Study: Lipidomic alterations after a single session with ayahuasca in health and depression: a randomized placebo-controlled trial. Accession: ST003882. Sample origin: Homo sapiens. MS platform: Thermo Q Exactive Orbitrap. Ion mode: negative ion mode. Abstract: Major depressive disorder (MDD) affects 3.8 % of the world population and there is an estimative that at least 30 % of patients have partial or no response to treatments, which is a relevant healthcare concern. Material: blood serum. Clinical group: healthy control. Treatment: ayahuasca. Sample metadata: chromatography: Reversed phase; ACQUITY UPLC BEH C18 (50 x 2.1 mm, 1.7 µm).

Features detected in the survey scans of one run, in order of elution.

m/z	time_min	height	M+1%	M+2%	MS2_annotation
281.249	12.09	1.0e6	-	-
300.263	12.09	6.6e5	-	-
285.207	12.09	5.9e5	-	-
301.166	12.09	4.7e5	-	-
315.145	12.10	7.8e5	-	-
217.108	12.10	6.7e5	-	-
256.236	12.12	2.6e6	-	-
269.249	12.13	1.7e6	-	-
248.080	12.13	6.2e5	-	-
298.157	12.14	1.0e6	-	-
345.156	12.14	6.0e5	-	-
415.234	12.14	5.6e5	-	-
445.244	12.14	4.7e5	-	-
126.987	12.15	6.9e5	-	-
178.124	12.16	4.9e5	-	-
313.165	12.18	1.1e6	-	-
369.301	12.18	6.0e5	-	-
187.098	12.21	4.8e5	-	-
201.113	12.22	8.4e5	-	-	C10H17O4-
341.196	12.22	5.7e5	-	-
299.150	12.24	7.0e5	-	-
271.119	12.24	6.3e5	-	-
375.166	12.27	5.3e5	-	-
255.124	12.28	5.0e5	-	-
379.155	12.31	5.9e5	-	-
227.165	12.31	5.6e5	-	-
226.145	12.32	6.0e5	-	-
215.093	12.33	9.9e5	-	-
273.135	12.35	9.6e5	-	-
357.192	12.35	5.9e5	-	-
185.028	12.38	1.7e6	-	-	C8H9O3S-
121.030	12.43	2.0e6	-	-
339.200	12.44	6.9e6	-	-
257.103	12.44	5.7e5	-	-
265.148	12.45	2.3e6	-	-
326.188	12.46	2.6e6	-	-
312.172	12.48	2.6e6	-	-
297.153	12.49	5.7e6	-	-
325.184	12.50	1.4e7	-	-	C18H29O3S-
139.007	12.50	1.4e6	-	-	C3H7O4S-
405.268	12.51	6.0e5	-	-
311.169	12.54	1.4e7	-	-	C17H27O3S-
340.203	12.54	1.5e6	-	-
327.180	12.55	9.1e5	-	-
124.991	12.56	1.1e7	-	-
279.039	12.61	9.1e5	-	-
199.098	12.62	7.1e5	-	-
112.986	12.63	4.6e6	-	-	C2F3O2-
129.019	12.86	6.0e5	-	-
239.096	12.97	9.8e5	-	-
225.927	12.97	9.0e5	-	-
204.000	12.97	6.8e5	-	-
209.949	12.99	1.4e7	12	13
182.930	12.99	1.5e6	17	-
195.933	13.01	9.6e5	-	-
198.908	13.01	6.1e5	-	-
171.889	13.02	5.2e5	-	-
184.927	13.03	6.5e5	-	-
273.098	13.04	6.5e5	-	-
497.167	13.04	5.4e5	-	-
483.310	13.07	9.5e5	34	46
514.304	13.07	4.6e5	-	-
188.035	13.09	6.4e5	-	-
137.027	13.09	5.0e5	-	-
245.103	13.13	1.0e6	-	-	C11H17O6-
168.914	13.13	8.0e5	-	-
170.911	13.13	5.8e5	-	-
144.045	13.13	5.6e5	-	-
441.263	13.14	1.1e7	27	38
468.282	13.14	6.2e6	30	6
158.975	13.14	1.9e6	-	-
353.014	13.14	1.3e6	22	-
115.921	13.15	1.1e6	-	-
540.321	13.15	7.7e5	47	-
137.027	13.15	6.6e5	-	-
380.033	13.15	4.6e5	-	-
269.088	13.16	1.3e6	-	-
202.997	13.16	9.2e5	-	-
513.302	13.18	1.1e6	-	-
355.010	13.18	5.7e5	-	-
116.973	13.21	2.9e6	-	-
173.045	13.21	1.0e6	-	-
280.979	13.22	7.4e5	-	-
444.985	13.22	4.6e5	-	-
465.307	13.24	2.1e7	29	5
119.947	13.24	2.7e6	-	-
159.066	13.24	1.2e6	-	-
229.108	13.24	6.2e5	-	-
465.987	13.24	5.7e5	-	-
332.920	13.24	5.6e5	-	-
539.345	13.24	5.3e5	-	-
305.023	13.25	4.2e6	12	-
143.991	13.25	2.7e6	-	-
387.026	13.25	2.5e6	13	-
383.984	13.25	1.2e6	-	-
520.970	13.25	7.2e5	-	-
276.959	13.25	6.5e5	-	-
141.017	13.27	7.5e7	4	1
463.012	13.27	4.9e6	15	-
223.020	13.27	4.2e6	-	-
